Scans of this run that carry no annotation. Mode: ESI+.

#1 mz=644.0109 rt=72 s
<mz_values>111.0466 116.0712 129.0647 129.0999 158.0953 158.9999 166.0684 175.1183 202.0869 239.1160 265.0784 273.1588 292.1122 295.0601 310.1270 312.1324 315.1557 327.1583 328.1408 329.1430 357.1919 368.1924 370.2580 376.1472 414.2133 419.1926 438.2173 456.2073 470.1876 470.2260 471.2253 487.2178 503.2034 580.3102 642.2998 644.0071</mz_values>
<intensity_values>16.5 15.6 19.1 15.6 23.8 17.6 15.0 21.8 15.0 14.7 15.3 14.7 42.9 31.8 100.0 18.5 19.4 14.7 43.2 18.8 18.2 14.7 17.1 24.4 17.6 14.4 14.4 38.8 17.6 29.7 17.4 39.1 14.1 17.1 17.9 50.3</intensity_values>

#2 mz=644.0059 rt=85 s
<mz_values>101.1008 116.0670 171.0750 201.1210 211.0508 281.1102 341.1849 374.1230 374.1909 375.1299 404.0372 416.2072 439.1913 446.1880 457.2018 472.2210 486.2435 487.2155 488.1956 488.5691 498.1138 509.0775 510.6000 514.5444 528.1937 532.5868 547.2819 572.2066 573.0308 578.5410 580.3091 609.2928 624.3134 642.2546 642.3051 644.0136</mz_values>
<intensity_values>22.1 22.1 21.2 27.9 20.7 36.0 47.3 26.1 22.1 20.7 21.6 22.1 24.8 25.2 25.7 31.5 22.5 35.1 54.0 29.7 21.6 21.6 22.1 27.0 27.9 25.2 23.4 25.2 20.7 30.2 31.5 28.4 24.3 24.3 21.2 100.0</intensity_values>

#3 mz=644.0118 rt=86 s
<mz_values>129.1054 143.1147 186.0851 241.0873 244.1618 253.0772 260.1665 261.0474 298.1374 301.1112 310.1353 312.1793 330.1172 360.1875 366.1493 380.1492 395.1949 411.1666 415.1953 418.1783 418.2063 447.1595 457.2144 464.7129 467.2099 470.1895 474.2332 475.7324 477.0165 536.1732 570.2813 580.3116 603.3358 623.0286 642.3224 644.0076</mz_values>
<intensity_values>27.9 19.5 18.7 18.7 24.7 18.3 21.9 24.7 18.7 26.3 18.7 19.9 20.3 20.7 23.5 29.5 28.3 21.5 24.3 18.7 19.9 19.1 26.3 24.3 22.3 20.7 34.3 21.1 23.9 20.3 19.5 38.6 19.1 21.5 43.8 100.0</intensity_values>

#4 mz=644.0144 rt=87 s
<mz_values>86.0608 129.1068 137.0801 143.1163 171.0767 172.0792 175.1158 187.1082 195.1122 234.1202 244.0676 259.1028 266.1128 270.1056 270.1526 287.1422 302.1320 309.0629 318.0975 328.0208 338.1883 345.1313 348.0726 366.1714 373.1229 380.1450 383.1068 386.1409 394.1377 432.0758 457.2033 469.5577 484.2440 559.1575 592.3062 644.0147</mz_values>
<intensity_values>63.9 36.9 35.4 59.2 93.1 67.7 60.8 38.5 52.3 36.9 36.9 36.2 57.7 53.1 36.2 46.9 39.3 40.8 41.5 36.2 39.3 50.8 40.8 67.7 43.1 37.7 37.7 45.4 41.5 39.3 84.6 36.9 45.4 44.6 39.3 100.0</intensity_values>

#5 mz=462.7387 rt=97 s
<mz_values>86.0955 107.0478 129.1010 136.0740 140.1108 155.0811 158.0723 180.1022 181.0993 200.1484 207.0816 211.1200 215.1405 216.1436 226.0493 226.1152 227.1085 230.1392 246.1071 251.1038 259.1101 261.1504 269.1086 297.1907 302.0330 318.1536 336.1604 340.1612 340.2675 341.1788 344.1662 372.1588 382.2014 384.1817 420.7172 426.2588</mz_values>
<intensity_values>24.1 16.7 34.6 100.0 15.9 18.5 15.9 16.9 16.9 16.9 15.9 17.7 23.6 31.0 15.6 24.4 18.7 24.6 19.2 15.4 25.9 20.8 14.9 15.9 14.6 17.7 18.2 15.9 21.5 15.1 15.1 26.9 15.6 15.1 26.9 15.1</intensity_values>

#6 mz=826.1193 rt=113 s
<mz_values>188.0692 189.0712 205.0979 622.0295 623.0294 624.0320</mz_values>
<intensity_values>35.9 2.4 13.8 100.0 14.4 2.8</intensity_values>

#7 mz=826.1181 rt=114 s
<mz_values>188.0701 189.0742 205.0969 622.0294 623.0338 624.0264</mz_values>
<intensity_values>37.6 5.5 19.9 100.0 15.9 2.5</intensity_values>

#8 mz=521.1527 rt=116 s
<mz_values>100.0217 110.0720 127.0419 129.1023 146.0265 148.0576 148.1098 157.0993 164.1102 169.0604 188.0709 198.1120 212.1251 213.1744 214.1191 217.0648 218.0637 230.1364 241.0846 244.1290 245.0607 248.1465 259.0941 261.1666 265.1786 277.1006 309.1794 341.0933 341.2010 391.2040 435.2231 436.2217 438.2229 450.2170 483.2517 519.2618</mz_values>
<intensity_values>24.0 9.9 6.7 8.9 100.0 7.8 6.7 8.4 10.9 6.5 10.0 9.8 16.8 7.7 8.7 64.5 11.0 48.0 21.5 41.6 46.0 8.0 47.1 13.0 7.8 7.6 17.0 6.6 9.1 7.1 20.3 15.2 15.3 10.9 15.0 10.4</intensity_values>

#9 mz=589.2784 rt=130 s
<mz_values>86.0939 157.0598 171.0759 174.0872 185.0509 187.1070 188.1086 198.0887 202.0817 203.0646 203.0851 226.0923 228.1015 240.1009 241.0966 257.1210 258.1098 259.1037 267.1114 268.0919 275.1358 285.1185 286.1047 287.1084 303.1287 304.1317 312.1665 313.1575 325.1567 339.1629 356.1941 357.1790 384.1873 385.1879 386.1909 402.2024</mz_values>
<intensity_values>3.3 4.0 5.7 9.1 4.8 62.0 10.1 7.7 54.8 8.7 4.0 3.3 4.1 6.1 5.3 5.8 6.2 12.6 7.6 10.9 3.9 100.0 11.1 5.0 56.2 6.4 5.3 3.6 3.7 6.1 13.0 7.7 16.6 10.2 3.5 4.6</intensity_values>

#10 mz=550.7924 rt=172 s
<mz_values>86.0944 116.0702 120.0796 133.0589 136.0746 137.0776 155.0807 183.1498 184.1521 212.1045 213.0856 217.1333 230.1135 231.1161 233.1300 235.1443 236.1464 240.1704 245.1294 246.1292 252.1342 261.1237 263.1378 268.1642 269.1610 337.2238 338.2257 360.1922 361.1952 365.2171 366.2222 399.2012 400.2023 439.1984 464.2905 484.2942</mz_values>
<intensity_values>3.8 6.3 3.5 5.6 19.0 2.1 9.6 16.5 2.7 3.0 13.5 9.8 100.0 11.7 3.8 20.2 3.3 7.2 12.1 2.1 13.6 2.4 8.7 2.3 3.0 33.8 7.4 4.1 2.5 24.2 6.0 7.9 2.5 6.0 2.3 3.0</intensity_values>

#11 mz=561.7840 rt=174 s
<mz_values>86.0970 120.0797 136.0753 137.0788 138.0804 188.1152 212.1385 213.0869 217.1342 218.1354 229.1577 230.1165 231.1141 233.1272 235.1440 236.1493 244.1327 245.1269 246.1281 252.0966 252.1337 263.1409 264.1453 309.1560 316.1311 341.1521 360.2028 382.1908 430.7168 431.2212 462.2381 475.7367 502.2527 503.2667 519.2399 527.2994</mz_values>
<intensity_values>10.2 6.9 100.0 20.6 4.0 3.4 3.5 3.5 48.4 10.9 4.5 18.4 8.1 5.2 77.9 12.9 4.9 17.2 5.3 4.8 5.2 17.3 4.0 4.7 3.7 4.2 4.0 4.1 17.7 16.7 5.1 4.1 5.3 7.7 6.0 12.9</intensity_values>

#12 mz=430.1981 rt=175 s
<mz_values>86.0960 98.0575 101.0703 155.0575 261.1291 270.1356 278.1541 287.1560 289.1693 296.1613 301.1521 309.1374 310.1599 310.6607 316.1447 330.1397 356.6757 357.6624 363.1561 365.1634 365.6757 366.1758 371.1638 371.6602 372.1578 380.6638 381.1658 381.6653 382.1603 397.2073 407.1983 407.7006 408.1963 423.1905 430.1988</mz_values>
<intensity_values>4.0 3.3 3.3 4.3 4.3 4.9 3.0 3.0 4.6 4.1 3.8 3.4 27.2 8.1 24.1 11.5 4.3 3.3 4.2 4.2 5.1 6.6 3.4 4.6 3.0 100.0 29.0 12.7 4.1 3.0 5.7 4.7 3.2 8.9 29.4</intensity_values>

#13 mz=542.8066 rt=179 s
<mz_values>86.0942 120.0817 169.1330 195.1117 197.1299 199.1410 212.0998 215.1390 217.1344 229.1542 230.1138 230.1607 263.1392 264.1361 296.2029 297.1987 298.1760 331.1645 358.1474 360.1909 361.1970 392.1604 407.6800 413.6813 421.1787 447.1881 448.7017 461.6888 462.1826 464.2237 464.7318 471.2160 485.2327 503.2223 518.2316 518.7280</mz_values>
<intensity_values>14.7 12.3 12.5 18.8 20.7 13.3 21.6 17.1 10.9 24.8 24.6 11.1 62.6 17.2 12.6 13.8 17.7 28.2 11.5 100.0 14.5 13.1 25.5 12.3 11.0 16.8 16.8 38.2 12.4 22.4 11.5 11.5 17.2 39.3 30.7 14.1</intensity_values>

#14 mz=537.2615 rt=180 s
<mz_values>84.0795 120.0841 136.0772 150.0907 164.1070 180.1008 182.1193 183.1494 198.1158 207.1110 214.0853 215.1415 216.1231 229.1179 234.1319 235.1445 236.1400 263.1436 280.1181 313.1556 314.1548 325.1669 333.1816 343.1627 344.1750 361.1744 405.2071 434.2191 438.7030 453.6925 454.2352 461.2207 495.2438 495.7435 510.2454 510.7505</mz_values>
<intensity_values>10.4 12.8 24.3 37.6 18.4 11.7 18.9 9.9 26.0 11.3 17.5 17.0 37.7 10.2 10.2 27.8 10.6 13.3 14.6 82.0 24.4 20.0 16.2 38.2 10.3 55.0 18.0 11.3 15.1 10.1 13.2 11.4 100.0 56.5 24.7 20.8</intensity_values>

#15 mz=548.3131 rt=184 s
<mz_values>86.0952 115.0838 120.0782 155.0834 183.1129 184.1184 187.0688 188.0755 211.1097 211.1477 212.1125 213.1620 216.0979 229.1554 240.1316 244.0953 252.1365 263.1348 268.1275 297.1577 310.1851 325.1523 326.1539 337.2253 342.2453 360.1588 399.2022 428.2217 446.8360 450.2255 454.1949 455.2044 458.3100 459.3098 477.2529 525.2297</mz_values>
<intensity_values>27.4 13.7 52.8 13.2 45.9 14.1 26.5 14.7 22.6 22.2 15.0 16.0 12.8 26.5 14.5 52.2 14.3 22.9 32.0 14.1 21.6 39.3 17.5 19.4 13.7 12.2 12.2 14.3 12.8 12.6 28.6 15.2 100.0 19.0 13.3 19.9</intensity_values>

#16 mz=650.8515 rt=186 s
<mz_values>120.0798 133.0605 136.0766 155.0809 173.1302 183.1501 201.1229 202.1268 213.0882 217.1335 230.1135 231.1138 232.1198 235.1446 244.1311 245.1292 252.1361 300.1931 301.1943 337.2243 338.2291 365.2215 366.2191 399.2076 400.2033 435.2546 463.2567 512.2877 560.3105 565.3060 581.3463 582.3527 594.3261 595.3315 609.3447 610.3412</mz_values>
<intensity_values>2.2 5.9 4.7 2.8 11.6 7.0 22.3 3.9 12.0 3.2 100.0 8.1 2.6 2.4 4.5 4.0 8.9 21.5 6.7 20.4 7.1 24.1 3.8 3.8 2.7 3.1 4.3 2.3 2.5 2.4 3.6 2.9 17.9 4.4 7.8 3.0</intensity_values>

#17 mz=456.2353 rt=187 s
<mz_values>114.0521 116.0698 118.0844 120.0785 136.0751 137.0776 138.0794 169.0958 169.1370 215.1210 217.1319 229.1151 229.1649 235.1442 236.1492 246.1352 258.7695 262.1501 263.1378 263.1551 276.1774 285.1286 285.1522 303.0533 367.1664 383.2256 384.2255 384.6759 393.1965 399.6700 400.1891 405.2116 409.1696 414.6847 430.5165 439.1942</mz_values>
<intensity_values>2.9 4.9 5.6 7.7 100.0 11.6 6.1 5.3 4.9 3.6 4.6 4.4 5.0 40.2 11.3 3.4 3.6 2.9 2.7 3.7 3.4 2.7 3.7 2.8 4.4 5.6 3.5 3.0 4.6 3.4 4.6 13.0 3.3 3.1 2.9 4.5</intensity_values>

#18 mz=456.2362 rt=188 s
<mz_values>86.0956 91.0530 114.0392 123.0945 132.1036 136.0740 137.0794 147.0759 168.0964 197.1035 201.1260 205.0544 225.1033 227.0201 229.1519 235.1451 236.1480 263.1386 275.1328 278.9298 289.1579 295.1052 309.1472 318.1819 325.6679 340.0482 342.1211 383.2268 393.1639 393.1948 396.2238 405.2159 425.6777 426.5047 439.2130 453.0573</mz_values>
<intensity_values>11.2 6.7 4.0 4.3 5.4 100.0 15.5 3.8 4.1 3.8 3.5 3.8 5.3 3.8 11.0 41.3 9.4 11.4 4.9 4.2 4.2 4.2 4.2 6.5 3.6 4.0 4.5 10.4 4.0 7.5 4.2 14.9 3.6 3.5 8.1 3.8</intensity_values>

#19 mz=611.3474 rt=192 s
<mz_values>84.0443 86.0966 101.0691 102.0538 120.0818 167.1186 169.1335 195.1141 197.1282 198.1308 201.1200 209.0922 217.1291 227.1026 242.1564 245.1136 246.1147 295.1858 296.1959 297.1988 342.1810 355.1587 356.1482 358.2181 359.2108 367.2699 393.2423 395.2641 396.2701 455.2670 456.2695 492.3143 554.3413 555.3273 583.3239 584.3238</mz_values>
<intensity_values>3.0 7.4 5.9 2.3 3.7 2.5 6.3 2.6 19.9 2.7 3.2 2.9 3.8 5.4 2.5 100.0 10.4 3.3 25.5 3.5 13.5 7.3 3.0 2.4 2.5 3.9 3.0 5.9 3.0 12.3 4.4 7.9 2.5 5.9 16.2 5.5</intensity_values>

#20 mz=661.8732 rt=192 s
<mz_values>86.0953 116.0702 120.0783 186.1213 197.1279 203.0999 212.1057 217.1337 229.1528 230.1178 237.1329 242.1493 245.0782 245.1129 246.1157 297.1904 298.1787 342.1812 345.7137 367.0803 369.2472 373.1633 397.2383 398.2380 455.2663 456.2737 478.2993 490.2394 496.3127 497.3050 539.3146 555.3264 556.3293 583.3276 584.3278 593.3575</mz_values>
<intensity_values>18.8 3.6 4.4 3.9 10.2 4.0 4.3 3.7 6.0 4.3 3.7 3.9 4.0 100.0 5.5 4.5 7.0 4.4 6.6 4.4 4.2 3.8 14.7 4.5 7.8 3.9 3.7 3.7 16.0 4.2 4.0 3.7 6.8 14.3 10.8 4.7</intensity_values>

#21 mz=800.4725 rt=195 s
<mz_values>86.0951 110.0702 111.0740 120.0807 131.0023 136.0718 164.0782 168.0723 202.0883 211.1451 229.1507 265.1615 270.0905 326.1730 357.2025 360.1880 362.1841 405.2207 418.4823 439.2120 447.2752 475.2728 477.2693 496.2878 498.3225 568.2799 570.3228 572.3210 624.8221 628.7618 676.3190 685.3953 686.4041 688.3375 790.3352 800.4669</mz_values>
<intensity_values>34.6 34.0 18.2 22.9 14.2 14.5 15.6 17.4 17.7 30.6 14.8 18.5 14.0 14.8 13.7 14.8 100.0 13.7 15.0 16.9 19.8 50.1 23.5 16.6 26.1 21.9 13.7 14.2 16.6 17.2 13.7 20.8 22.4 17.4 13.7 33.5</intensity_values>

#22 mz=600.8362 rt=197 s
<mz_values>86.0612 86.0963 116.0675 159.0923 175.0619 189.0866 198.0951 211.1381 211.1819 213.1587 217.1314 229.1580 245.1271 252.1324 270.1457 314.1207 323.2056 325.1904 331.2117 335.0829 342.1773 346.0906 411.1755 414.2071 464.1846 472.2418 477.2106 486.5249 488.2521 506.5579 515.6230 526.5309 558.8792 580.2415 584.2881 584.3283</mz_values>
<intensity_values>16.0 40.2 9.4 13.5 9.6 100.0 12.9 10.7 10.2 11.1 13.5 10.9 26.6 9.4 9.2 14.6 9.8 10.0 11.5 10.7 10.7 10.9 13.3 10.2 10.7 13.7 10.9 10.7 11.1 11.1 10.4 9.6 10.0 9.6 10.9 14.6</intensity_values>

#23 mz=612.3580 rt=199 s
<mz_values>86.0950 101.0710 118.0852 120.0781 143.1104 171.1521 172.1482 173.1343 175.1205 197.1300 199.1083 199.1436 217.1335 227.1032 228.1008 229.1220 229.1556 245.1142 253.1915 296.2010 298.2144 325.1725 342.1808 344.1772 345.1805 374.7133 427.2764 454.2233 455.2570 490.2489 554.3293 556.3375 571.3549 583.3262 584.3273 599.3095</mz_values>
<intensity_values>9.8 11.3 17.7 15.2 10.3 21.7 8.6 15.0 10.4 18.6 9.7 100.0 14.5 41.8 11.3 8.9 11.9 26.7 11.3 11.9 12.8 8.6 24.0 54.5 13.6 8.9 11.1 9.8 32.1 10.1 8.9 12.9 9.5 49.0 21.9 11.4</intensity_values>

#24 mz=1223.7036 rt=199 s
<mz_values>120.0834 310.1121 314.1836 342.1649 396.2784 455.2062 455.2801 473.2366 583.3359 584.3193 596.2935 606.2789 627.3449 639.4008 640.4019 682.3983 716.2928 722.8904 743.1252 752.4944 852.5203 880.5335 881.5187 882.5457 909.0008 909.4765 926.4948 927.5033 928.5101 929.5161 931.4211 1025.5597 1071.7571 1210.5779 1219.0078 1223.6964</mz_values>
<intensity_values>16.9 10.4 10.8 10.4 10.4 10.8 10.8 10.4 21.2 16.0 11.5 14.9 13.3 13.8 16.5 15.8 10.2 10.6 12.0 16.5 12.0 97.9 28.7 14.0 12.6 14.4 100.0 43.3 27.5 18.3 14.0 15.8 10.2 11.1 12.2 64.8</intensity_values>

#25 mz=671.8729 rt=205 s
<mz_values>86.0960 120.0826 131.1160 156.1067 169.1335 197.1303 198.1322 199.1050 199.1381 243.0386 244.1259 279.1780 291.1288 296.1961 297.1996 302.1533 303.1776 317.0143 344.1825 345.1914 359.1384 367.2700 395.2661 396.2827 404.9187 417.2456 425.7055 474.7473 476.2441 561.0469 562.6331 572.2746 584.3436 622.0391 632.8653 671.8660</mz_values>
<intensity_values>13.0 18.0 9.8 10.9 81.6 91.2 14.4 11.9 12.1 18.6 15.1 10.3 13.2 100.0 20.5 10.2 11.1 11.1 13.0 11.7 14.4 18.8 64.0 11.7 10.7 17.1 11.1 19.0 11.1 10.0 12.5 10.2 10.7 10.7 11.3 21.8</intensity_values>

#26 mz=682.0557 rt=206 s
<mz_values>86.0951 120.0795 136.0756 169.0924 169.1329 174.1303 200.1370 226.1216 229.1534 230.1076 241.0915 263.1420 286.1794 287.1297 294.1615 296.1966 357.1911 360.1930 361.1927 362.1997 367.2774 395.2663 428.2260 431.2450 431.7458 453.2585 454.2444 455.2274 490.2705 519.4844 540.2753 541.2745 597.3865 625.3702 653.3587 680.3629</mz_values>
<intensity_values>26.4 18.1 9.5 8.9 9.0 9.0 12.0 21.4 11.4 8.7 9.2 33.1 16.2 10.9 10.9 15.9 11.1 100.0 28.2 8.9 11.2 9.5 9.7 13.1 9.0 41.7 9.7 9.7 10.3 10.5 9.7 9.5 9.4 10.6 12.0 10.6</intensity_values>

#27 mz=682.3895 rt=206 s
<mz_values>86.0954 101.0723 157.0614 169.1347 173.1301 212.1007 226.1177 244.1331 263.1388 264.1375 278.1005 296.1955 300.1366 313.1837 325.1927 340.1577 357.1831 360.1908 361.1974 391.2315 424.7412 425.2549 453.2495 537.2962 540.2775 547.5618 620.3359 625.3766 626.3667 638.3760 639.8098 653.3573 655.3475 665.3867 679.8390 680.3376</mz_values>
<intensity_values>33.7 14.4 9.7 12.5 14.4 14.1 31.0 12.7 100.0 20.7 11.1 24.5 9.7 12.0 12.3 26.1 9.7 96.3 25.0 12.0 9.7 13.2 26.6 12.3 11.3 12.0 13.9 10.3 12.7 13.0 14.4 25.2 9.9 10.8 10.4 9.9</intensity_values>

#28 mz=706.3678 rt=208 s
<mz_values>87.1007 119.0480 136.0751 155.0846 168.1383 230.1132 242.1225 282.1447 296.1918 311.0223 337.2202 341.1898 341.6815 365.2175 383.2293 384.2354 400.1361 400.1855 411.2265 412.2291 574.2723 577.7972 581.3442 594.3226 595.3249 600.0590 609.3418 622.0270 633.3340 644.0098 646.7744 647.5130 694.3437 700.3210 701.7060 704.3655</mz_values>
<intensity_values>18.4 11.5 19.2 13.8 13.6 100.0 12.9 11.9 17.3 11.5 11.9 12.9 11.3 27.3 31.1 26.7 11.5 14.8 60.1 29.9 13.1 11.3 11.9 35.7 20.5 12.9 22.3 11.9 15.2 40.9 11.5 14.2 11.5 11.3 11.3 12.5</intensity_values>

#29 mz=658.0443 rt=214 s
<mz_values>86.0968 87.1002 120.0821 200.1126 228.0644 230.1229 241.1172 245.1134 246.1131 267.1328 278.2171 294.1861 302.1734 314.1901 316.7015 342.1740 350.1674 352.1523 360.9613 400.1635 415.7433 416.7415 422.8967 426.8926 430.1498 430.2995 472.2946 473.2906 483.8349 486.2664 536.9412 543.5805 583.3251 584.3325 638.3832 654.8487</mz_values>
<intensity_values>14.6 10.3 24.0 11.0 10.3 13.7 10.8 100.0 31.4 15.3 10.6 10.8 11.5 10.6 10.6 14.9 14.4 11.0 15.3 12.0 19.4 18.9 12.2 10.6 11.3 11.5 21.6 19.9 11.5 10.6 12.5 11.7 21.6 13.0 10.6 16.3</intensity_values>

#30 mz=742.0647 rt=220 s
<mz_values>86.0950 126.0511 155.1183 183.1068 183.1458 200.1392 201.1426 211.1410 227.1046 228.1336 229.1436 325.1833 344.1843 346.1770 425.2137 475.2480 542.2974 569.7979 583.3260 585.3171 614.3159 627.0056 632.9823 633.0252 634.0095 638.3320 654.3876 666.0156 666.3532 666.6817 667.0199 667.6871 671.8768 680.8467 692.8663 708.1085</mz_values>
<intensity_values>13.1 6.2 7.5 5.9 5.9 100.0 14.4 5.9 5.0 31.4 11.7 5.9 4.7 5.1 4.7 4.3 5.3 4.2 7.5 7.2 5.5 6.0 6.6 4.3 13.0 6.3 6.9 28.2 18.4 13.0 8.8 6.5 5.6 5.0 4.3 4.7</intensity_values>

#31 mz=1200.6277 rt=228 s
<mz_values>159.0928 171.1578 229.1539 271.1566 329.1479 365.1906 383.2326 384.2412 397.1732 411.2237 412.2433 415.1911 429.2463 529.2571 545.7733 574.2918 583.3022 610.3458 627.3474 628.3481 629.3456 752.6242 790.4172 843.4093 859.9730 933.4684 933.5402 934.9925 954.4622 956.5001 981.6168 997.9250 1028.4419 1086.5581 1188.0563 1190.5955</mz_values>
<intensity_values>8.5 16.1 21.4 17.5 12.6 8.8 100.0 40.4 8.8 17.5 18.0 9.0 10.5 9.2 14.1 27.0 9.2 8.5 51.1 30.2 9.7 9.2 34.8 9.0 8.5 13.1 8.5 13.6 10.2 12.2 8.5 9.7 11.9 10.5 10.9 9.7</intensity_values>

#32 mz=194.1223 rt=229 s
<mz_values>77.0374 84.9581 95.0829 100.9683 107.0487 115.0072 115.0524 121.0996 123.0919 126.1123 135.0437 136.0409 137.0984 165.0771 167.0588 178.0171 188.9362</mz_values>
<intensity_values>7.9 6.7 7.3 6.7 86.6 6.5 8.1 6.1 7.7 6.5 100.0 4.2 9.6 6.1 6.9 5.8 8.8</intensity_values>

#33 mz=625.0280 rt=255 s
<mz_values>393.9686 415.9695 455.9858 477.9893 540.0053 541.0096 558.0179 622.0292 623.0336</mz_values>
<intensity_values>3.3 2.2 2.0 5.5 15.0 2.2 5.2 100.0 15.1</intensity_values>

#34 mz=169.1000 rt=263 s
<mz_values>78.9948 84.9587 98.0610 98.9738 102.9692 103.0518 109.0741 123.0768 125.0642 152.0692 156.9580 164.0205</mz_values>
<intensity_values>7.5 100.0 8.5 6.9 6.5 5.5 5.7 7.7 8.7 6.9 6.7 5.3</intensity_values>

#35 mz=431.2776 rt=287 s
<mz_values>89.0585 90.9732 123.1154 133.0852 135.0792 171.1043 204.9225 216.1219 219.9864 224.9306 239.1850 286.9354 287.0197 302.9307 326.1976 326.8893 339.1840 352.8721 355.2601 356.2657 357.0984 365.1018 365.9975 378.1209 387.1722 411.8130 413.2681 417.9637 429.2607 431.2732</mz_values>
<intensity_values>4.6 2.0 2.8 3.7 3.2 3.4 4.3 2.2 2.1 2.7 2.6 2.0 2.7 2.1 3.2 2.3 3.2 3.5 2.8 2.5 4.4 1.7 4.1 1.8 2.6 2.8 3.7 1.9 13.5 100.0</intensity_values>

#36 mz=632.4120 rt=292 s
<mz_values>245.1541 319.2380 337.2529 355.2631 356.2664 357.2710 373.2738 374.2783 410.2565 410.7584 428.2698 429.2310 431.2761 432.2794 447.2412 448.2496 465.2520 466.2567 483.2661 484.2666</mz_values>
<intensity_values>2.0 2.0 4.6 100.0 24.8 3.8 20.9 6.1 2.5 2.1 2.0 2.1 10.9 2.4 17.2 4.9 25.1 7.8 5.9 2.1</intensity_values>

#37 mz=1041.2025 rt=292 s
<mz_values>337.2560 355.2630 356.2670 373.2745 374.2765 375.2804 391.2833 392.2844 428.2675 614.4012 614.9090 623.4068 623.9094 624.4114 632.4125 632.9130 633.4133 633.9159 634.4117 634.9163 781.5560 799.5850 800.5770 817.5817 818.5848 819.5964 836.5566 837.0630 837.5236 837.5546 838.0627 855.5308 856.5340 857.5399 858.5355 859.5276</mz_values>
<intensity_values>2.4 35.2 10.9 61.2 17.3 3.2 8.4 2.7 3.6 4.3 5.8 13.6 12.1 4.9 100.0 64.0 30.9 9.0 4.6 3.1 2.8 3.5 2.2 21.3 13.7 5.2 5.8 5.3 3.0 3.4 2.8 68.8 33.7 10.7 2.3 2.9</intensity_values>

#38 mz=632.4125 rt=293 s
<mz_values>245.1526 319.2426 337.2522 355.2632 356.2664 357.2699 373.2744 374.2791 429.2332 431.2777 432.2833 447.2418 448.2443 465.2520 466.2549 467.2610 483.2627</mz_values>
<intensity_values>3.6 2.6 4.2 100.0 25.7 4.7 19.2 6.1 2.8 10.0 2.3 20.3 3.9 27.0 11.9 2.1 6.7</intensity_values>

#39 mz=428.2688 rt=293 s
<mz_values>147.1160 199.1507 213.1649 227.1816 245.1536 247.1718 255.2099 337.2523 355.2635 356.2663 357.2700 373.2730 411.2189</mz_values>
<intensity_values>2.8 2.2 6.2 2.8 5.3 2.7 2.4 3.7 100.0 24.9 4.6 6.5 4.2</intensity_values>

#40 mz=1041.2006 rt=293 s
<mz_values>355.2630 356.2647 373.2743 374.2768 391.2820 428.7724 614.3973 614.9006 615.4037 623.4081 623.9111 624.4075 632.4110 632.9146 633.4188 633.9171 634.4090 634.9172 781.5655 799.5752 800.5706 817.5860 818.5871 819.5871 836.5516 837.0586 837.5500 838.0618 838.5197 855.3863 855.5322 856.5261 857.5386 859.5334</mz_values>
<intensity_values>32.2 9.9 63.1 16.1 4.7 5.1 4.9 4.4 5.2 16.3 11.8 2.7 100.0 72.9 36.8 13.9 5.9 5.1 3.4 7.6 5.6 21.1 7.9 3.3 7.0 10.9 7.4 3.4 3.6 2.2 58.5 36.8 10.8 2.8</intensity_values>

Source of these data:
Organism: Sutterella wadsworthensis
MS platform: maXis
Material: bacterial culture
Time: 72 h anaerobic incubation
Extract: methanol
Medium: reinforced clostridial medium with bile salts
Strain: Sutterella wadsworthensis HGA0223
Method: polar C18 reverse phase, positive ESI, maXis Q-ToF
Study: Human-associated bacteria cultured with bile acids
